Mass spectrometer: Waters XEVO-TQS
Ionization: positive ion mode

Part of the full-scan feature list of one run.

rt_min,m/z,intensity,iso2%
14.31,423.096,8.1e5,-
14.31,166.642,6.9e5,-
14.31,421.688,6.1e5,-
14.31,507.144,5.1e5,-
14.31,395.634,3.8e5,-
14.36,421.816,9.0e5,-
14.36,139.945,7.9e5,-
14.36,269.010,6.0e5,-
14.36,432.570,3.7e5,-
14.36,138.985,3.5e5,-
14.41,465.985,8.0e5,-
14.41,191.931,2.5e5,-
14.47,149.228,6.6e5,-
14.47,394.610,5.8e5,-
14.47,198.973,3.9e5,-
14.52,118.433,2.3e6,-
14.52,268.946,1.0e6,-
14.52,422.776,8.2e5,-
14.52,359.338,5.6e5,-
14.52,439.163,5.5e5,-
14.52,191.803,4.4e5,-
14.52,422.584,3.9e5,-
14.57,140.265,1.2e6,-
14.57,140.009,8.6e5,-
14.57,148.780,7.5e5,-
14.57,422.968,5.5e5,-
14.57,167.218,4.7e5,-
14.63,421.880,9.0e5,-
14.63,230.983,7.1e5,-
14.63,395.506,6.7e5,-
14.68,231.111,9.4e5,-
14.68,492.934,7.9e5,-
14.68,394.674,7.5e5,-
14.68,448.765,6.1e5,-
14.73,422.264,1.1e6,-
14.73,167.026,7.2e5,-
14.78,422.328,1.4e6,-
14.78,395.122,1.2e6,-
14.78,493.318,1.0e6,-
14.84,394.866,1.8e6,-
14.84,394.930,1.3e6,-
14.84,422.136,1.2e6,-
14.84,268.754,1.2e6,-
14.89,513.097,4.9e6,-
14.94,359.274,2.5e6,-
14.94,269.394,2.3e6,-
14.94,422.072,2.2e6,-
14.94,269.010,2.1e6,-
14.99,422.200,1.6e6,-
14.99,279.317,1.4e6,-
14.99,394.802,1.1e6,-
15.05,252.877,3.2e6,-
15.05,252.557,2.4e6,-
15.10,267.410,1.9e6,-
15.10,421.944,1.8e6,-
15.15,374.125,3.1e6,-
15.15,162.353,3.0e6,-
15.15,374.509,2.8e6,-
15.15,374.445,2.3e6,-
15.15,253.197,2.2e6,-
15.15,341.797,1.8e6,-
15.15,374.381,1.7e6,-
15.21,239.946,4.9e6,-
15.21,240.074,4.8e6,-
15.21,239.882,4.7e6,-
15.21,240.394,4.6e6,-
15.21,362.154,4.4e6,-
15.21,334.692,4.0e6,-
15.21,240.202,3.7e6,-
15.21,240.266,3.6e6,-
15.21,252.685,2.8e6,-
15.21,361.962,2.6e6,-
15.21,181.431,2.2e6,-
15.21,347.111,2.2e6,-
15.21,59.082,2.1e6,-
15.21,374.253,1.9e6,-
15.21,340.069,1.5e6,-
15.21,272.211,1.4e6,-
15.26,362.538,4.7e6,-
15.26,362.410,4.4e6,-
15.26,178.550,4.3e6,-
15.26,162.097,4.3e6,-
15.26,162.225,3.9e6,-
15.26,362.346,3.9e6,-
15.26,362.474,3.9e6,-
15.26,361.834,3.4e6,-
15.26,362.218,3.3e6,-
15.26,252.813,3.3e6,-
15.26,362.282,3.1e6,-
15.26,362.602,3.0e6,-
15.26,253.069,2.9e6,-
15.26,250.573,2.8e6,-
15.26,163.697,2.6e6,-
15.26,361.898,2.6e6,-
15.26,164.081,2.4e6,-
15.26,163.953,2.4e6,-
15.26,118.497,2.3e6,-
15.26,272.083,2.0e6,-
15.26,340.005,1.5e6,-
15.26,339.429,1.5e6,-
